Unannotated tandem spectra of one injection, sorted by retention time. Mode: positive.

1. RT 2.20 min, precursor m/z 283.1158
Mz:283.1156 rel:100
Mz:191.1065 rel:71
Mz:97.0646 rel:51
Mz:131.0837 rel:49
Mz:265.1048 rel:45
Mz:161.0916 rel:41
Mz:111.0816 rel:40
Mz:121.0657 rel:39
Mz:121.1009 rel:38
Mz:145.1026 rel:36
Mz:157.1030 rel:35
Mz:281.1387 rel:35
Mz:179.0703 rel:35
Mz:109.0643 rel:33
Mz:175.1179 rel:33
Mz:187.1081 rel:33
Mz:267.1248 rel:31
Mz:193.0929 rel:29

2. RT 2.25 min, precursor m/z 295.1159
Mz:295.1143 rel:100
Mz:279.1176 rel:28
Mz:161.0971 rel:24
Mz:249.1118 rel:24
Mz:293.1416 rel:22
Mz:205.0823 rel:18
Mz:276.1901 rel:17
Mz:171.0767 rel:17
Mz:163.1151 rel:16
Mz:169.1015 rel:16
Mz:277.0991 rel:15
Mz:98.0679 rel:15
Mz:204.1053 rel:14
Mz:202.0831 rel:14
Mz:276.1653 rel:14
Mz:100.0759 rel:14
Mz:124.0807 rel:13
Mz:171.1075 rel:13

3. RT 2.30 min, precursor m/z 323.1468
Mz:323.1451 rel:100
Mz:107.0874 rel:19
Mz:123.0789 rel:17
Mz:163.0707 rel:17
Mz:306.2116 rel:17
Mz:165.0933 rel:16
Mz:160.0805 rel:15
Mz:242.0956 rel:15
Mz:124.0748 rel:14
Mz:188.1420 rel:14
Mz:192.0949 rel:13
Mz:281.1416 rel:13
Mz:236.0797 rel:13
Mz:202.0813 rel:12
Mz:150.0924 rel:12
Mz:162.0951 rel:11
Mz:265.1419 rel:11
Mz:273.1214 rel:11

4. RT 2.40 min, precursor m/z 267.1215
Mz:145.1020 rel:100
Mz:149.0947 rel:78
Mz:135.0808 rel:71
Mz:205.1224 rel:69
Mz:193.0845 rel:65
Mz:189.0877 rel:61
Mz:177.0936 rel:60
Mz:206.0487 rel:57
Mz:168.0310 rel:56
Mz:111.0846 rel:55
Mz:119.0841 rel:55
Mz:103.0553 rel:52
Mz:105.0671 rel:51
Mz:161.0897 rel:48
Mz:159.1153 rel:46
Mz:205.0466 rel:46
Mz:128.0670 rel:46
Mz:191.1082 rel:44

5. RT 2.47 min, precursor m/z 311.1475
Mz:311.1452 rel:100
Mz:293.1007 rel:34
Mz:309.1331 rel:33
Mz:147.0807 rel:19
Mz:149.0943 rel:18
Mz:157.1001 rel:18
Mz:191.1037 rel:17
Mz:175.1105 rel:17
Mz:131.0846 rel:16
Mz:135.0790 rel:16
Mz:309.0962 rel:15
Mz:246.1151 rel:15
Mz:238.1158 rel:14
Mz:251.1256 rel:14
Mz:213.1293 rel:13
Mz:217.0817 rel:13
Mz:109.0671 rel:13
Mz:145.1010 rel:13

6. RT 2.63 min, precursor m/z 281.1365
Mz:281.1367 rel:100
Mz:244.1700 rel:11
Mz:161.0944 rel:9
Mz:120.0796 rel:7
Mz:262.1772 rel:7
Mz:163.1113 rel:7
Mz:131.0846 rel:6
Mz:213.0647 rel:6
Mz:105.0696 rel:6
Mz:279.1196 rel:6
Mz:173.1020 rel:6
Mz:159.0834 rel:6
Mz:121.0676 rel:5
Mz:157.1012 rel:5
Mz:187.1127 rel:5
Mz:204.0437 rel:5
Mz:203.1060 rel:5
Mz:205.1226 rel:5

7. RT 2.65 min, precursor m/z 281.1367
Mz:281.1365 rel:100
Mz:147.0798 rel:23
Mz:191.1049 rel:18
Mz:135.0815 rel:17
Mz:131.0861 rel:17
Mz:189.1295 rel:15
Mz:262.1421 rel:15
Mz:109.0650 rel:15
Mz:143.0901 rel:14
Mz:105.0688 rel:13
Mz:127.0764 rel:13
Mz:161.0963 rel:13
Mz:247.1349 rel:13
Mz:120.0796 rel:12
Mz:265.1429 rel:11
Mz:147.1172 rel:11
Mz:189.0922 rel:10
Mz:153.0925 rel:10

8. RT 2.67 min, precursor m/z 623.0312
Mz:540.0056 rel:100
Mz:623.0319 rel:96
Mz:477.9884 rel:41
Mz:558.0162 rel:33
Mz:393.9694 rel:26
Mz:475.9927 rel:24
Mz:455.9865 rel:22
Mz:415.9710 rel:15
Mz:413.9756 rel:14
Mz:331.9533 rel:11
Mz:541.0095 rel:11
Mz:351.9600 rel:9
Mz:289.9416 rel:8
Mz:457.9814 rel:7
Mz:269.9368 rel:6
Mz:353.9563 rel:6
Mz:323.1453 rel:5
Mz:125.9923 rel:5

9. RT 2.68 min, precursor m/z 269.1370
Mz:269.1354 rel:100
Mz:137.0587 rel:25
Mz:109.0659 rel:21
Mz:105.0695 rel:19
Mz:161.0971 rel:18
Mz:163.0802 rel:17
Mz:149.0591 rel:16
Mz:121.1011 rel:15
Mz:193.1278 rel:15
Mz:133.0997 rel:14
Mz:163.1124 rel:13
Mz:148.0775 rel:13
Mz:119.0859 rel:13
Mz:135.0819 rel:13
Mz:147.0822 rel:13
Mz:123.0807 rel:13
Mz:117.0700 rel:12
Mz:151.1162 rel:12

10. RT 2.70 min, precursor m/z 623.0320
Mz:540.0060 rel:100
Mz:623.0316 rel:94
Mz:477.9889 rel:40
Mz:558.0170 rel:33
Mz:393.9709 rel:26
Mz:475.9931 rel:23
Mz:455.9865 rel:21
Mz:415.9727 rel:16
Mz:413.9770 rel:15
Mz:331.9534 rel:12
Mz:541.0082 rel:12
Mz:351.9579 rel:11
Mz:289.9452 rel:9
Mz:457.9843 rel:7
Mz:352.9449 rel:5
Mz:395.9675 rel:5
Mz:287.9482 rel:5
Mz:125.9912 rel:4

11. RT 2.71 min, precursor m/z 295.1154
Mz:295.1120 rel:100
Mz:145.1006 rel:33
Mz:119.0853 rel:26
Mz:276.1977 rel:23
Mz:258.1889 rel:22
Mz:123.0808 rel:18
Mz:190.0541 rel:18
Mz:215.1064 rel:18
Mz:95.0863 rel:17
Mz:173.0958 rel:17
Mz:276.1553 rel:17
Mz:277.1031 rel:17
Mz:231.1095 rel:15
Mz:109.0644 rel:15
Mz:133.0998 rel:14
Mz:163.0735 rel:14
Mz:174.0988 rel:14
Mz:248.1676 rel:14

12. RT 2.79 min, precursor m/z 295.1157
Mz:295.1146 rel:100
Mz:233.1164 rel:20
Mz:251.1292 rel:20
Mz:121.0647 rel:17
Mz:105.0696 rel:17
Mz:279.1196 rel:17
Mz:205.1254 rel:16
Mz:173.0943 rel:15
Mz:133.1020 rel:14
Mz:137.0957 rel:14
Mz:193.0864 rel:14
Mz:135.0799 rel:13
Mz:187.1081 rel:13
Mz:235.1315 rel:13
Mz:181.0862 rel:12
Mz:145.1016 rel:12
Mz:235.1064 rel:12
Mz:277.1035 rel:11

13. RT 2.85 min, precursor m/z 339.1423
Mz:339.1401 rel:100
Mz:321.1348 rel:20
Mz:135.0801 rel:19
Mz:337.1631 rel:19
Mz:302.1731 rel:16
Mz:175.0760 rel:16
Mz:171.1154 rel:15
Mz:320.1740 rel:14
Mz:157.0997 rel:14
Mz:175.1091 rel:14
Mz:189.0905 rel:14
Mz:207.0987 rel:14
Mz:153.0927 rel:13
Mz:109.0645 rel:13
Mz:247.1333 rel:13
Mz:287.1304 rel:13
Mz:320.1445 rel:12
Mz:145.1012 rel:12

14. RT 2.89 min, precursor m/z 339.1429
Mz:339.1413 rel:100
Mz:337.1596 rel:30
Mz:123.0811 rel:27
Mz:321.1304 rel:25
Mz:135.0821 rel:20
Mz:193.0888 rel:20
Mz:247.1303 rel:19
Mz:279.1591 rel:19
Mz:163.0755 rel:18
Mz:159.1168 rel:18
Mz:215.1415 rel:16
Mz:229.1248 rel:16
Mz:175.1151 rel:16
Mz:211.1437 rel:15
Mz:95.0505 rel:15
Mz:147.0808 rel:14
Mz:203.1044 rel:14
Mz:175.0754 rel:14

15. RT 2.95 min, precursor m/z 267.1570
Mz:267.1565 rel:100
Mz:151.0385 rel:15
Mz:149.0960 rel:14
Mz:107.0859 rel:13
Mz:145.1013 rel:12
Mz:125.0597 rel:12
Mz:151.0754 rel:11
Mz:119.0867 rel:11
Mz:159.1158 rel:11
Mz:207.1077 rel:11
Mz:191.1074 rel:10
Mz:143.0862 rel:10
Mz:175.1084 rel:10
Mz:105.0704 rel:9
Mz:123.0836 rel:9
Mz:185.0970 rel:8
Mz:203.1059 rel:8
Mz:99.0431 rel:8

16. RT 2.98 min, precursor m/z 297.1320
Mz:297.1289 rel:100
Mz:147.0809 rel:46
Mz:171.1162 rel:43
Mz:191.1083 rel:39
Mz:181.0864 rel:38
Mz:173.0976 rel:37
Mz:235.1310 rel:36
Mz:159.0820 rel:33
Mz:175.1110 rel:33
Mz:175.0751 rel:31
Mz:165.0949 rel:30
Mz:95.0504 rel:29
Mz:205.0872 rel:29
Mz:239.1256 rel:27
Mz:139.0755 rel:27
Mz:159.1140 rel:26
Mz:223.1000 rel:25
Mz:179.1014 rel:23

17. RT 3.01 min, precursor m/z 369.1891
Mz:367.1727 rel:100
Mz:369.1890 rel:68
Mz:367.1346 rel:11
Mz:351.1763 rel:9
Mz:165.0892 rel:9
Mz:187.0731 rel:8
Mz:191.1091 rel:8
Mz:177.0908 rel:8
Mz:349.1585 rel:8
Mz:175.1119 rel:8
Mz:149.0973 rel:7
Mz:195.0987 rel:7
Mz:209.1151 rel:7
Mz:107.0890 rel:7
Mz:181.0480 rel:7
Mz:95.0864 rel:7
Mz:163.1112 rel:7
Mz:161.0957 rel:6

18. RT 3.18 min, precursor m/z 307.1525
Mz:307.1500 rel:100
Mz:145.0998 rel:25
Mz:107.0861 rel:25
Mz:305.1350 rel:24
Mz:187.1097 rel:24
Mz:189.1262 rel:19
Mz:133.1014 rel:18
Mz:119.0847 rel:17
Mz:143.0835 rel:16
Mz:157.0997 rel:16
Mz:147.1169 rel:15
Mz:105.0700 rel:15
Mz:161.0959 rel:15
Mz:159.1209 rel:15
Mz:123.0793 rel:13
Mz:179.1058 rel:13
Mz:207.1377 rel:12
Mz:235.1283 rel:12

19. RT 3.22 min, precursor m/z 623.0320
Mz:540.0054 rel:100
Mz:623.0307 rel:93
Mz:477.9884 rel:38
Mz:558.0160 rel:30
Mz:475.9946 rel:24
Mz:393.9717 rel:20
Mz:455.9873 rel:18
Mz:413.9756 rel:15
Mz:415.9721 rel:13
Mz:331.9532 rel:12
Mz:541.0090 rel:11
Mz:351.9617 rel:9
Mz:353.9536 rel:6
Mz:289.9435 rel:6
Mz:457.9833 rel:6
Mz:325.1978 rel:6
Mz:291.9383 rel:5
Mz:269.9363 rel:5

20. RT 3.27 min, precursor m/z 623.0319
Mz:540.0054 rel:100
Mz:623.0311 rel:99
Mz:477.9877 rel:39
Mz:558.0161 rel:35
Mz:393.9703 rel:26
Mz:475.9948 rel:24
Mz:455.9864 rel:19
Mz:541.0072 rel:14
Mz:331.9543 rel:13
Mz:413.9786 rel:13
Mz:415.9705 rel:13
Mz:351.9588 rel:10
Mz:289.9439 rel:8
Mz:457.9795 rel:7
Mz:290.9259 rel:5
Mz:291.9398 rel:5
Mz:329.9583 rel:5
Mz:478.9880 rel:5

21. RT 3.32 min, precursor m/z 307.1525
Mz:307.1516 rel:100
Mz:119.0864 rel:24
Mz:143.0884 rel:23
Mz:135.0802 rel:18
Mz:161.0968 rel:18
Mz:109.0671 rel:18
Mz:147.0802 rel:16
Mz:157.0996 rel:16
Mz:107.0851 rel:16
Mz:131.0854 rel:15
Mz:135.1176 rel:15
Mz:227.1428 rel:15
Mz:149.1330 rel:14
Mz:145.1034 rel:14
Mz:123.0808 rel:14
Mz:173.0946 rel:12
Mz:133.1012 rel:12
Mz:171.1161 rel:12

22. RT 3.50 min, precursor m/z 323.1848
Mz:323.1805 rel:100
Mz:125.0604 rel:90
Mz:161.0962 rel:87
Mz:187.1091 rel:80
Mz:201.1292 rel:76
Mz:105.0713 rel:74
Mz:321.1700 rel:71
Mz:159.0816 rel:69
Mz:173.1333 rel:68
Mz:131.0861 rel:67
Mz:163.1115 rel:64
Mz:151.0747 rel:59
Mz:109.0632 rel:58
Mz:209.1167 rel:54
Mz:163.0717 rel:53
Mz:147.1150 rel:52
Mz:177.0918 rel:52
Mz:217.1204 rel:51

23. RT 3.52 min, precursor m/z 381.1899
Mz:381.1876 rel:100
Mz:379.1726 rel:98
Mz:363.1740 rel:12
Mz:99.0458 rel:8
Mz:159.1213 rel:8
Mz:181.0859 rel:8
Mz:163.0771 rel:8
Mz:153.0921 rel:7
Mz:221.1156 rel:7
Mz:183.0998 rel:6
Mz:147.1151 rel:6
Mz:361.1568 rel:6
Mz:145.1007 rel:6
Mz:135.0789 rel:6
Mz:191.1068 rel:5
Mz:201.1243 rel:5
Mz:143.0864 rel:5
Mz:161.0945 rel:5

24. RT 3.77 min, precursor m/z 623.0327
Mz:540.0052 rel:100
Mz:623.0319 rel:92
Mz:477.9891 rel:42
Mz:558.0160 rel:38
Mz:393.9702 rel:24
Mz:475.9932 rel:24
Mz:455.9882 rel:22
Mz:415.9718 rel:15
Mz:413.9751 rel:14
Mz:331.9523 rel:12
Mz:541.0079 rel:12
Mz:351.9600 rel:9
Mz:457.9831 rel:6
Mz:289.9415 rel:6
Mz:353.9570 rel:6
Mz:478.9899 rel:6
Mz:291.9396 rel:5
Mz:373.9633 rel:5

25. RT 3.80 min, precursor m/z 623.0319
Mz:540.0057 rel:100
Mz:623.0311 rel:100
Mz:477.9894 rel:39
Mz:558.0164 rel:31
Mz:393.9698 rel:22
Mz:475.9916 rel:20
Mz:455.9856 rel:19
Mz:413.9760 rel:14
Mz:415.9713 rel:12
Mz:331.9540 rel:11
Mz:541.0071 rel:10
Mz:351.9583 rel:8
Mz:289.9408 rel:7
Mz:457.9789 rel:6
Mz:395.9665 rel:5
Mz:309.2032 rel:5
Mz:269.9341 rel:5
Mz:287.9478 rel:4

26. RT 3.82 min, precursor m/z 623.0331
Mz:540.0049 rel:100
Mz:623.0317 rel:99
Mz:477.9897 rel:38
Mz:558.0157 rel:34
Mz:393.9707 rel:22
Mz:475.9937 rel:21
Mz:455.9869 rel:19
Mz:415.9712 rel:14
Mz:331.9537 rel:12
Mz:541.0092 rel:12
Mz:413.9767 rel:12
Mz:351.9604 rel:8
Mz:289.9425 rel:6
Mz:457.9826 rel:6
Mz:395.9691 rel:5
Mz:245.9385 rel:4
Mz:373.9648 rel:4
Mz:287.9478 rel:4

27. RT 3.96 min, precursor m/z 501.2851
Mz:501.2802 rel:100
Mz:483.2719 rel:95
Mz:201.1273 rel:74
Mz:105.0713 rel:59
Mz:185.1326 rel:56
Mz:175.1489 rel:53
Mz:209.1170 rel:51
Mz:121.1023 rel:51
Mz:379.2261 rel:51
Mz:161.1321 rel:49
Mz:157.0988 rel:48
Mz:173.0961 rel:48
Mz:145.1016 rel:46
Mz:147.1196 rel:46
Mz:189.1273 rel:44
Mz:175.1111 rel:44
Mz:243.1413 rel:44
Mz:187.1111 rel:44

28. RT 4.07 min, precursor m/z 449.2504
Mz:449.2448 rel:100
Mz:447.2351 rel:24
Mz:119.0842 rel:15
Mz:171.1156 rel:15
Mz:183.1164 rel:13
Mz:133.1008 rel:13
Mz:145.1030 rel:13
Mz:159.1169 rel:12
Mz:157.0989 rel:12
Mz:189.0901 rel:11
Mz:163.1127 rel:11
Mz:189.1273 rel:11
Mz:405.2228 rel:10
Mz:187.1115 rel:10
Mz:173.0946 rel:10
Mz:107.0868 rel:9
Mz:219.1358 rel:9
Mz:135.0808 rel:9

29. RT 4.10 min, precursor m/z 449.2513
Mz:449.2473 rel:100
Mz:447.2331 rel:26
Mz:447.1972 rel:22
Mz:213.1285 rel:18
Mz:119.0850 rel:16
Mz:151.1108 rel:15
Mz:165.0911 rel:14
Mz:405.2241 rel:14
Mz:121.1017 rel:14
Mz:161.1304 rel:14
Mz:219.1394 rel:13
Mz:133.1019 rel:13
Mz:173.0968 rel:13
Mz:343.2621 rel:12
Mz:193.1224 rel:12
Mz:175.0745 rel:12
Mz:227.1402 rel:11
Mz:173.1312 rel:11

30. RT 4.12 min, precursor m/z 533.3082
Mz:533.3069 rel:100
Mz:531.2531 rel:29
Mz:133.1026 rel:24
Mz:147.1172 rel:24
Mz:469.2965 rel:20
Mz:179.1052 rel:20
Mz:531.3105 rel:20
Mz:157.1024 rel:18
Mz:201.1304 rel:17
Mz:173.0937 rel:17
Mz:187.1470 rel:15
Mz:167.1062 rel:15
Mz:209.1158 rel:15
Mz:161.1338 rel:14
Mz:183.1030 rel:14
Mz:189.0911 rel:14
Mz:175.1488 rel:14
Mz:125.0601 rel:14

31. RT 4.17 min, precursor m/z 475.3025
Mz:133.1015 rel:100
Mz:187.1107 rel:84
Mz:225.1268 rel:83
Mz:145.0993 rel:80
Mz:161.1325 rel:78
Mz:147.0810 rel:77
Mz:215.1439 rel:71
Mz:473.2400 rel:70
Mz:211.1132 rel:68
Mz:239.1023 rel:66
Mz:201.1274 rel:65
Mz:207.1366 rel:65
Mz:121.1009 rel:65
Mz:153.0899 rel:64
Mz:189.1270 rel:63
Mz:135.0818 rel:63
Mz:135.1166 rel:63
Mz:97.0643 rel:61

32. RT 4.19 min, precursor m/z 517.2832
Mz:133.1007 rel:100
Mz:515.3018 rel:91
Mz:515.2572 rel:84
Mz:159.1190 rel:80
Mz:147.1172 rel:71
Mz:187.1102 rel:69
Mz:119.0857 rel:69
Mz:201.1255 rel:68
Mz:203.1413 rel:59
Mz:231.1365 rel:59
Mz:161.0959 rel:59
Mz:171.1156 rel:59
Mz:145.1009 rel:56
Mz:239.1442 rel:55
Mz:121.1002 rel:55
Mz:123.0812 rel:52
Mz:483.3081 rel:51
Mz:177.1276 rel:51

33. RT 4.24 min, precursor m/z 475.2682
Mz:475.2632 rel:100
Mz:145.1008 rel:48
Mz:173.1322 rel:47
Mz:147.1158 rel:43
Mz:473.2531 rel:42
Mz:159.1147 rel:40
Mz:189.1277 rel:37
Mz:133.1008 rel:34
Mz:135.1167 rel:33
Mz:185.0984 rel:31
Mz:149.0939 rel:31
Mz:187.1470 rel:31
Mz:109.1022 rel:29
Mz:213.1270 rel:29
Mz:171.1160 rel:29
Mz:187.1113 rel:29
Mz:197.1317 rel:27
Mz:135.0812 rel:27

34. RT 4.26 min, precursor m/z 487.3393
Mz:487.3381 rel:100
Mz:133.1013 rel:50
Mz:173.1323 rel:46
Mz:187.1472 rel:44
Mz:121.1017 rel:36
Mz:145.1010 rel:33
Mz:161.1326 rel:33
Mz:469.3268 rel:31
Mz:183.1127 rel:31
Mz:185.1329 rel:30
Mz:159.1167 rel:29
Mz:105.0697 rel:29
Mz:199.1464 rel:29
Mz:175.1094 rel:28
Mz:201.1267 rel:28
Mz:179.1072 rel:27
Mz:177.0927 rel:26
Mz:157.0995 rel:26

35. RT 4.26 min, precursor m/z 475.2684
Mz:475.2634 rel:100
Mz:159.1154 rel:55
Mz:135.1169 rel:53
Mz:473.3287 rel:49
Mz:133.1026 rel:45
Mz:175.1470 rel:41
Mz:173.1320 rel:40
Mz:193.1230 rel:40
Mz:213.1260 rel:39
Mz:147.1170 rel:38
Mz:161.1333 rel:34
Mz:189.1281 rel:34
Mz:107.0863 rel:34
Mz:203.1448 rel:32
Mz:145.1009 rel:30
Mz:175.1097 rel:28
Mz:177.1285 rel:28
Mz:205.1201 rel:27

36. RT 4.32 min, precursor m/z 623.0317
Mz:540.0051 rel:100
Mz:623.0306 rel:100
Mz:477.9893 rel:37
Mz:558.0165 rel:32
Mz:393.9707 rel:23
Mz:475.9926 rel:22
Mz:455.9874 rel:19
Mz:413.9766 rel:16
Mz:331.9541 rel:13
Mz:415.9727 rel:12
Mz:541.0083 rel:11
Mz:289.9430 rel:9
Mz:351.9606 rel:8
Mz:290.9258 rel:6
Mz:373.9644 rel:6
Mz:269.9368 rel:5
Mz:478.9915 rel:5
Mz:559.0196 rel:5

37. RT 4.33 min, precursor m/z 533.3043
Mz:533.2974 rel:100
Mz:531.2524 rel:36
Mz:515.3005 rel:21
Mz:165.0903 rel:20
Mz:517.3091 rel:20
Mz:161.0950 rel:19
Mz:193.1208 rel:19
Mz:149.0984 rel:19
Mz:219.1362 rel:18
Mz:171.1153 rel:18
Mz:183.1156 rel:18
Mz:109.0998 rel:18
Mz:159.1155 rel:17
Mz:191.1066 rel:17
Mz:497.2842 rel:17
Mz:217.1189 rel:17
Mz:515.2606 rel:17
Mz:133.1028 rel:17

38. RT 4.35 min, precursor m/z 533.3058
Mz:533.3024 rel:100
Mz:531.2618 rel:54
Mz:515.2961 rel:41
Mz:147.0795 rel:39
Mz:175.1119 rel:32
Mz:497.2822 rel:25
Mz:199.1097 rel:25
Mz:203.1431 rel:24
Mz:227.1065 rel:24
Mz:233.1509 rel:23
Mz:187.1478 rel:23
Mz:217.1253 rel:23
Mz:107.0852 rel:22
Mz:173.1329 rel:21
Mz:471.2673 rel:21
Mz:513.2878 rel:21
Mz:187.1143 rel:21
Mz:121.1018 rel:20

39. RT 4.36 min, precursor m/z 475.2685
Mz:133.1005 rel:100
Mz:161.0954 rel:91
Mz:473.3208 rel:85
Mz:135.1175 rel:83
Mz:145.1011 rel:78
Mz:147.1178 rel:78
Mz:157.0996 rel:73
Mz:109.1013 rel:67
Mz:203.1428 rel:65
Mz:173.1321 rel:64
Mz:159.1175 rel:64
Mz:175.1506 rel:59
Mz:473.2856 rel:57
Mz:211.1491 rel:57
Mz:177.0903 rel:55
Mz:119.0855 rel:55
Mz:185.1351 rel:54
Mz:283.1679 rel:54

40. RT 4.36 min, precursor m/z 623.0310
Mz:540.0065 rel:100
Mz:623.0321 rel:94
Mz:477.9884 rel:39
Mz:558.0167 rel:36
Mz:393.9703 rel:25
Mz:475.9938 rel:23
Mz:455.9884 rel:19
Mz:413.9766 rel:15
Mz:415.9729 rel:14
Mz:541.0082 rel:12
Mz:331.9537 rel:12
Mz:351.9615 rel:8
Mz:289.9440 rel:8
Mz:457.9832 rel:7
Mz:353.9572 rel:6
Mz:287.9478 rel:5
Mz:478.9911 rel:5
Mz:559.0226 rel:5

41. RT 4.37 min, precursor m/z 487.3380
Mz:487.3406 rel:100
Mz:173.1332 rel:35
Mz:133.1009 rel:33
Mz:135.1171 rel:29
Mz:173.0970 rel:27
Mz:189.1649 rel:27
Mz:147.1156 rel:26
Mz:159.1174 rel:26
Mz:145.1012 rel:26
Mz:205.1596 rel:25
Mz:161.1321 rel:25
Mz:121.1009 rel:24
Mz:199.1475 rel:24
Mz:161.0968 rel:23
Mz:185.1329 rel:22
Mz:171.1176 rel:22
Mz:197.1320 rel:22
Mz:175.1494 rel:22

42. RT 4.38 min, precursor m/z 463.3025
Mz:173.1340 rel:100
Mz:461.2179 rel:85
Mz:171.1172 rel:79
Mz:205.1221 rel:77
Mz:147.1160 rel:76
Mz:207.1340 rel:76
Mz:135.1158 rel:73
Mz:159.1178 rel:72
Mz:175.1107 rel:72
Mz:461.2411 rel:69
Mz:133.1002 rel:67
Mz:121.1012 rel:66
Mz:173.0952 rel:64
Mz:187.1440 rel:62
Mz:157.0996 rel:62
Mz:149.0953 rel:59
Mz:175.1460 rel:57
Mz:197.1292 rel:53

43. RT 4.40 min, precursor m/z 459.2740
Mz:133.1024 rel:100
Mz:191.1061 rel:81
Mz:135.1160 rel:79
Mz:145.1019 rel:76
Mz:250.1713 rel:76
Mz:189.1276 rel:75
Mz:109.1011 rel:75
Mz:121.0992 rel:73
Mz:285.1859 rel:72
Mz:161.0938 rel:68
Mz:159.1162 rel:67
Mz:227.1421 rel:63
Mz:147.1172 rel:61
Mz:187.1466 rel:61
Mz:131.0849 rel:60
Mz:195.1182 rel:59
Mz:157.1036 rel:57
Mz:459.2701 rel:57

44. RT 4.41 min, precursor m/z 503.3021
Mz:133.1014 rel:100
Mz:175.1485 rel:99
Mz:161.1317 rel:90
Mz:145.1009 rel:88
Mz:173.1318 rel:81
Mz:159.1165 rel:77
Mz:185.1317 rel:74
Mz:501.3186 rel:73
Mz:197.1320 rel:67
Mz:485.3196 rel:65
Mz:119.0848 rel:65
Mz:135.1153 rel:62
Mz:175.1122 rel:62
Mz:107.0864 rel:61
Mz:147.1162 rel:61
Mz:161.0960 rel:61
Mz:201.1286 rel:61
Mz:177.0891 rel:61

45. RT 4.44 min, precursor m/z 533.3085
Mz:533.3049 rel:100
Mz:531.2626 rel:58
Mz:531.2852 rel:56
Mz:159.1163 rel:34
Mz:513.2849 rel:33
Mz:181.0880 rel:25
Mz:157.0996 rel:25
Mz:215.1053 rel:25
Mz:133.1006 rel:24
Mz:343.1531 rel:23
Mz:107.0878 rel:22
Mz:269.1549 rel:22
Mz:241.1211 rel:21
Mz:227.1057 rel:21
Mz:145.1009 rel:21
Mz:225.1274 rel:21
Mz:201.1268 rel:20
Mz:315.1573 rel:19

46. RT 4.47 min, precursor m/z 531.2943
Mz:531.2912 rel:100
Mz:187.1493 rel:49
Mz:121.0998 rel:42
Mz:133.1026 rel:32
Mz:243.1370 rel:32
Mz:233.1526 rel:30
Mz:147.0813 rel:30
Mz:173.1327 rel:29
Mz:529.3068 rel:29
Mz:109.1023 rel:28
Mz:201.1266 rel:28
Mz:177.0919 rel:28
Mz:189.1293 rel:27
Mz:513.2784 rel:27
Mz:163.1134 rel:27
Mz:151.0759 rel:27
Mz:439.2860 rel:27
Mz:217.1237 rel:26

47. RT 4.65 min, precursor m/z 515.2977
Mz:133.1003 rel:100
Mz:121.1009 rel:68
Mz:497.2915 rel:59
Mz:163.1133 rel:59
Mz:513.2855 rel:57
Mz:159.1181 rel:57
Mz:203.1430 rel:56
Mz:165.0915 rel:56
Mz:107.0866 rel:55
Mz:249.1569 rel:53
Mz:471.3016 rel:53
Mz:109.1022 rel:52
Mz:161.1338 rel:51
Mz:175.1132 rel:50
Mz:177.1263 rel:48
Mz:201.1284 rel:46
Mz:223.1512 rel:45
Mz:200.1123 rel:44

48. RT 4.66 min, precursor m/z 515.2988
Mz:173.1330 rel:100
Mz:121.1010 rel:64
Mz:515.2938 rel:58
Mz:145.0995 rel:53
Mz:191.1096 rel:50
Mz:513.2405 rel:49
Mz:175.1130 rel:49
Mz:159.1132 rel:47
Mz:513.3165 rel:44
Mz:189.1288 rel:43
Mz:163.1107 rel:43
Mz:133.1013 rel:42
Mz:135.0802 rel:42
Mz:107.0857 rel:42
Mz:201.1284 rel:41
Mz:187.1129 rel:40
Mz:147.0786 rel:40
Mz:173.0950 rel:39

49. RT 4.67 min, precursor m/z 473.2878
Mz:159.1170 rel:100
Mz:145.1022 rel:79
Mz:201.1282 rel:66
Mz:427.2849 rel:63
Mz:473.2831 rel:62
Mz:173.1319 rel:58
Mz:217.1589 rel:55
Mz:135.1180 rel:49
Mz:121.1011 rel:49
Mz:153.0918 rel:49
Mz:177.1255 rel:48
Mz:185.1322 rel:45
Mz:471.3053 rel:43
Mz:437.3000 rel:43
Mz:161.0957 rel:42
Mz:215.1414 rel:41
Mz:157.1011 rel:41
Mz:171.1201 rel:40

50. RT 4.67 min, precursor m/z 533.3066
Mz:533.3035 rel:100
Mz:531.2651 rel:31
Mz:133.1027 rel:24
Mz:175.1128 rel:23
Mz:135.1158 rel:20
Mz:187.1113 rel:19
Mz:161.0978 rel:18
Mz:263.1270 rel:18
Mz:197.1297 rel:18
Mz:199.1140 rel:16
Mz:95.0869 rel:15
Mz:143.0865 rel:15
Mz:213.1269 rel:15
Mz:145.0999 rel:15
Mz:165.0923 rel:15
Mz:189.0885 rel:15
Mz:279.1644 rel:14
Mz:515.2586 rel:14

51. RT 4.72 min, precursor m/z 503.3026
Mz:189.0909 rel:100
Mz:161.0954 rel:74
Mz:503.2980 rel:62
Mz:133.1026 rel:61
Mz:175.1098 rel:56
Mz:175.1482 rel:53
Mz:159.1156 rel:52
Mz:173.1322 rel:51
Mz:123.1149 rel:51
Mz:107.0872 rel:47
Mz:147.1163 rel:46
Mz:161.1320 rel:46
Mz:187.1084 rel:44
Mz:109.1006 rel:41
Mz:203.1787 rel:41
Mz:189.1265 rel:40
Mz:231.1367 rel:38
Mz:119.0866 rel:38

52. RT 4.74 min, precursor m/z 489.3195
Mz:187.1479 rel:100
Mz:453.3344 rel:92
Mz:119.0852 rel:76
Mz:173.1331 rel:76
Mz:159.1157 rel:74
Mz:121.1005 rel:73
Mz:471.3435 rel:68
Mz:135.1167 rel:67
Mz:487.3431 rel:66
Mz:161.1328 rel:63
Mz:133.1015 rel:58
Mz:185.1317 rel:57
Mz:189.1262 rel:57
Mz:227.1425 rel:56
Mz:151.1138 rel:56
Mz:171.1154 rel:51
Mz:215.1399 rel:51
Mz:123.1152 rel:51

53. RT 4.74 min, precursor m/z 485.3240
Mz:485.3194 rel:100
Mz:423.2869 rel:98
Mz:287.2354 rel:82
Mz:155.1428 rel:79
Mz:147.1165 rel:76
Mz:187.1477 rel:72
Mz:131.0865 rel:70
Mz:173.1320 rel:70
Mz:133.1028 rel:69
Mz:145.1015 rel:65
Mz:161.1306 rel:62
Mz:149.1323 rel:62
Mz:175.1490 rel:62
Mz:189.1642 rel:61
Mz:187.1122 rel:60
Mz:119.0871 rel:59
Mz:395.2924 rel:58
Mz:171.1157 rel:57

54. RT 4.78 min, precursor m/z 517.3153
Mz:515.3001 rel:100
Mz:231.1351 rel:69
Mz:515.2589 rel:69
Mz:121.1002 rel:66
Mz:135.1167 rel:66
Mz:187.1468 rel:66
Mz:499.3050 rel:65
Mz:95.0858 rel:53
Mz:161.1316 rel:53
Mz:147.1195 rel:51
Mz:107.0863 rel:50
Mz:163.1107 rel:50
Mz:175.1090 rel:50
Mz:159.1173 rel:50
Mz:201.1676 rel:50
Mz:191.1415 rel:48
Mz:219.1386 rel:47
Mz:145.1016 rel:45

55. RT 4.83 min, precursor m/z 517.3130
Mz:517.3207 rel:100
Mz:159.1173 rel:85
Mz:515.2897 rel:80
Mz:133.1026 rel:76
Mz:499.3038 rel:75
Mz:515.3329 rel:68
Mz:185.1309 rel:67
Mz:187.1093 rel:61
Mz:189.1270 rel:51
Mz:107.0858 rel:50
Mz:203.1428 rel:49
Mz:471.3121 rel:48
Mz:175.1491 rel:47
Mz:147.1159 rel:44
Mz:145.1013 rel:42
Mz:197.1333 rel:42
Mz:247.1321 rel:42
Mz:217.1220 rel:41

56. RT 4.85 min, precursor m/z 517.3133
Mz:517.3068 rel:100
Mz:515.2964 rel:94
Mz:515.2587 rel:71
Mz:159.1183 rel:56
Mz:499.2981 rel:52
Mz:133.1021 rel:51
Mz:245.1537 rel:44
Mz:223.1464 rel:44
Mz:95.0851 rel:39
Mz:163.1111 rel:39
Mz:167.1069 rel:39
Mz:259.1631 rel:38
Mz:187.1433 rel:37
Mz:173.1344 rel:36
Mz:145.1008 rel:35
Mz:451.2774 rel:34
Mz:197.1335 rel:34
Mz:171.1155 rel:33

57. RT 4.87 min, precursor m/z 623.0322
Mz:540.0047 rel:100
Mz:623.0302 rel:95
Mz:477.9882 rel:38
Mz:558.0162 rel:36
Mz:393.9706 rel:27
Mz:475.9939 rel:25
Mz:455.9883 rel:21
Mz:413.9764 rel:17
Mz:415.9727 rel:14
Mz:541.0075 rel:13
Mz:331.9533 rel:12
Mz:289.9445 rel:9
Mz:351.9597 rel:9
Mz:457.9825 rel:7
Mz:353.9540 rel:6
Mz:269.9355 rel:6
Mz:329.9589 rel:5
Mz:478.9913 rel:5

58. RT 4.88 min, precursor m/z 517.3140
Mz:517.3082 rel:100
Mz:173.1309 rel:79
Mz:147.1173 rel:51
Mz:499.3030 rel:51
Mz:133.1002 rel:47
Mz:161.0955 rel:46
Mz:515.2576 rel:46
Mz:201.1276 rel:42
Mz:135.1167 rel:42
Mz:515.3099 rel:38
Mz:109.1012 rel:36
Mz:121.1031 rel:34
Mz:171.1200 rel:33
Mz:125.0960 rel:32
Mz:167.1041 rel:31
Mz:203.1073 rel:31
Mz:191.1436 rel:31
Mz:221.1150 rel:30

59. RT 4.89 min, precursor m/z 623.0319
Mz:540.0062 rel:100
Mz:623.0318 rel:93
Mz:477.9897 rel:39
Mz:558.0180 rel:37
Mz:393.9697 rel:24
Mz:475.9927 rel:22
Mz:455.9862 rel:19
Mz:413.9742 rel:16
Mz:415.9715 rel:13
Mz:331.9545 rel:11
Mz:541.0115 rel:9
Mz:351.9586 rel:8
Mz:457.9825 rel:7
Mz:289.9435 rel:7
Mz:395.9636 rel:6
Mz:478.9909 rel:6
Mz:373.9638 rel:5
Mz:291.9374 rel:4

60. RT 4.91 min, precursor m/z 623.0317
Mz:540.0059 rel:100
Mz:623.0313 rel:83
Mz:477.9886 rel:35
Mz:558.0146 rel:30
Mz:393.9706 rel:21
Mz:475.9927 rel:20
Mz:455.9868 rel:17
Mz:413.9757 rel:14
Mz:415.9710 rel:13
Mz:331.9541 rel:11
Mz:541.0101 rel:11
Mz:351.9610 rel:8
Mz:457.9855 rel:6
Mz:289.9431 rel:6
Mz:353.9557 rel:5
Mz:291.9395 rel:5
Mz:478.9861 rel:4
Mz:287.9485 rel:4

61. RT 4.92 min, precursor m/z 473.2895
Mz:159.1165 rel:100
Mz:473.2842 rel:96
Mz:415.2402 rel:90
Mz:471.2335 rel:80
Mz:187.1482 rel:78
Mz:213.1262 rel:77
Mz:145.0988 rel:74
Mz:157.1003 rel:72
Mz:135.1186 rel:68
Mz:133.1002 rel:67
Mz:161.1338 rel:62
Mz:171.1153 rel:58
Mz:119.0858 rel:58
Mz:203.1400 rel:57
Mz:455.3125 rel:53
Mz:377.2515 rel:51
Mz:199.1468 rel:50
Mz:107.0858 rel:49

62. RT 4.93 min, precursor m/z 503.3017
Mz:147.1158 rel:100
Mz:189.1643 rel:89
Mz:175.1460 rel:89
Mz:161.1319 rel:87
Mz:485.3164 rel:87
Mz:457.2941 rel:86
Mz:145.1008 rel:86
Mz:135.1163 rel:84
Mz:501.3162 rel:83
Mz:411.2856 rel:82
Mz:215.1421 rel:81
Mz:159.1184 rel:81
Mz:235.1702 rel:76
Mz:163.1477 rel:75
Mz:187.1478 rel:74
Mz:501.2881 rel:73
Mz:233.1522 rel:70
Mz:109.1008 rel:69

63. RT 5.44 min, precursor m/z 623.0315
Mz:540.0052 rel:100
Mz:623.0314 rel:99
Mz:477.9885 rel:39
Mz:558.0157 rel:37
Mz:475.9939 rel:22
Mz:455.9869 rel:22
Mz:393.9694 rel:21
Mz:415.9745 rel:15
Mz:413.9754 rel:13
Mz:331.9536 rel:12
Mz:541.0079 rel:11
Mz:457.9818 rel:7
Mz:351.9604 rel:7
Mz:289.9444 rel:6
Mz:395.9665 rel:5
Mz:559.0261 rel:5
Mz:287.9472 rel:5
Mz:352.9457 rel:5

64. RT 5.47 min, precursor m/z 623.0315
Mz:623.0317 rel:100
Mz:540.0053 rel:92
Mz:477.9886 rel:36
Mz:558.0166 rel:29
Mz:475.9935 rel:23
Mz:393.9703 rel:22
Mz:455.9893 rel:17
Mz:415.9716 rel:14
Mz:413.9769 rel:13
Mz:541.0087 rel:12
Mz:331.9542 rel:11
Mz:351.9613 rel:8
Mz:457.9847 rel:6
Mz:289.9414 rel:5
Mz:269.9369 rel:4
Mz:125.9913 rel:4
Mz:559.0198 rel:4
Mz:353.9552 rel:4

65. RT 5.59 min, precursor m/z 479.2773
Mz:479.2756 rel:100
Mz:237.1634 rel:43
Mz:199.1486 rel:39
Mz:171.1156 rel:31
Mz:239.1751 rel:29
Mz:183.1185 rel:28
Mz:109.1014 rel:28
Mz:423.3242 rel:27
Mz:145.1003 rel:27
Mz:133.1017 rel:27
Mz:215.1410 rel:24
Mz:159.1176 rel:24
Mz:185.1309 rel:23
Mz:157.0998 rel:22
Mz:201.1624 rel:22
Mz:197.1335 rel:22
Mz:395.3315 rel:21
Mz:189.0915 rel:20

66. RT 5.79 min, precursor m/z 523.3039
Mz:523.3019 rel:100
Mz:521.2888 rel:9
Mz:149.1313 rel:9
Mz:184.0721 rel:7
Mz:242.1280 rel:7
Mz:165.1281 rel:6
Mz:173.1301 rel:6
Mz:247.1680 rel:6
Mz:147.1165 rel:5
Mz:521.3382 rel:5
Mz:207.1062 rel:5
Mz:485.3117 rel:5
Mz:137.0593 rel:5
Mz:227.1042 rel:5
Mz:199.1482 rel:5
Mz:137.0930 rel:4
Mz:479.2798 rel:4
Mz:135.1172 rel:4

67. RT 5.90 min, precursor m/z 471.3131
Mz:161.1326 rel:100
Mz:175.1483 rel:93
Mz:173.1328 rel:90
Mz:135.1160 rel:78
Mz:187.1469 rel:77
Mz:109.0999 rel:73
Mz:149.1327 rel:72
Mz:193.1590 rel:67
Mz:189.1614 rel:61
Mz:455.3514 rel:57
Mz:201.1636 rel:56
Mz:437.3395 rel:54
Mz:215.1431 rel:51
Mz:107.0855 rel:50
Mz:159.1181 rel:50
Mz:95.0857 rel:48
Mz:123.1179 rel:48
Mz:145.1022 rel:46

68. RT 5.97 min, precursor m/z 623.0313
Mz:540.0057 rel:100
Mz:623.0311 rel:95
Mz:477.9890 rel:46
Mz:558.0153 rel:33
Mz:393.9709 rel:29
Mz:475.9941 rel:25
Mz:455.9863 rel:20
Mz:331.9541 rel:15
Mz:415.9723 rel:15
Mz:413.9760 rel:15
Mz:541.0101 rel:13
Mz:351.9605 rel:10
Mz:289.9417 rel:8
Mz:457.9816 rel:6
Mz:329.9603 rel:5
Mz:478.9908 rel:5
Mz:287.9467 rel:5
Mz:353.9551 rel:5

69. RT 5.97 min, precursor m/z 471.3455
Mz:471.3409 rel:100
Mz:121.1026 rel:41
Mz:149.0962 rel:39
Mz:109.1003 rel:35
Mz:147.1184 rel:35
Mz:189.1628 rel:32
Mz:149.1332 rel:31
Mz:187.1473 rel:31
Mz:203.1800 rel:30
Mz:175.1482 rel:30
Mz:135.1179 rel:29
Mz:455.3113 rel:26
Mz:123.1169 rel:25
Mz:107.0862 rel:25
Mz:469.3276 rel:24
Mz:177.1643 rel:24
Mz:171.1186 rel:23
Mz:215.1395 rel:23

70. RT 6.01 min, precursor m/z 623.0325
Mz:540.0058 rel:100
Mz:623.0316 rel:82
Mz:477.9882 rel:43
Mz:558.0171 rel:31
Mz:475.9919 rel:23
Mz:393.9706 rel:22
Mz:455.9881 rel:16
Mz:413.9769 rel:16
Mz:415.9728 rel:14
Mz:331.9528 rel:13
Mz:541.0078 rel:10
Mz:351.9594 rel:9
Mz:289.9434 rel:7
Mz:457.9832 rel:7
Mz:287.9481 rel:6
Mz:559.0167 rel:6
Mz:125.9926 rel:5
Mz:269.9378 rel:5

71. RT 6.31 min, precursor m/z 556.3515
Mz:556.3475 rel:100
Mz:133.0868 rel:34
Mz:177.1122 rel:25
Mz:553.3474 rel:17
Mz:554.3539 rel:12
Mz:265.1604 rel:9
Mz:455.2774 rel:9
Mz:221.1345 rel:8
Mz:188.1051 rel:8
Mz:249.1526 rel:8
Mz:189.1700 rel:8
Mz:201.1633 rel:8
Mz:375.2088 rel:8
Mz:419.2232 rel:8
Mz:195.1021 rel:8
Mz:237.1552 rel:8
Mz:147.1207 rel:7
Mz:497.3255 rel:7

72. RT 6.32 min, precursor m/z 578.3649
Mz:578.3640 rel:100
Mz:177.1118 rel:77
Mz:133.0873 rel:58
Mz:407.1891 rel:35
Mz:576.3860 rel:33
Mz:575.3871 rel:33
Mz:283.1723 rel:19
Mz:569.3226 rel:19
Mz:408.1854 rel:16
Mz:219.1006 rel:15
Mz:191.1070 rel:12
Mz:221.1410 rel:12
Mz:118.0887 rel:12
Mz:223.1676 rel:11
Mz:193.0854 rel:11
Mz:165.0947 rel:11
Mz:265.1524 rel:11
Mz:257.1557 rel:10

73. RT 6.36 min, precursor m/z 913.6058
Mz:913.6055 rel:100
Mz:457.3707 rel:5
Mz:458.3717 rel:2
Mz:177.1117 rel:2
Mz:133.0881 rel:2
Mz:909.6406 rel:1
Mz:910.6684 rel:1
Mz:459.3563 rel:1
Mz:911.5157 rel:1

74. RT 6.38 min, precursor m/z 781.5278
Mz:781.5272 rel:100
Mz:133.0859 rel:1

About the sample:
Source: Atta texana
MS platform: maXis
Study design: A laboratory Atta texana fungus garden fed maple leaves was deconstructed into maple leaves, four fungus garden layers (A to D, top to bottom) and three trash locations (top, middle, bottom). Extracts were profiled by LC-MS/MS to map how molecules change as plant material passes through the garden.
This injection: material: fungus garden; method: C18 reversed phase LC, maXis Q-TOF, ESI positive; setting: fungus garden layer D; extract: dichloromethane-methanol (2:1)
Study: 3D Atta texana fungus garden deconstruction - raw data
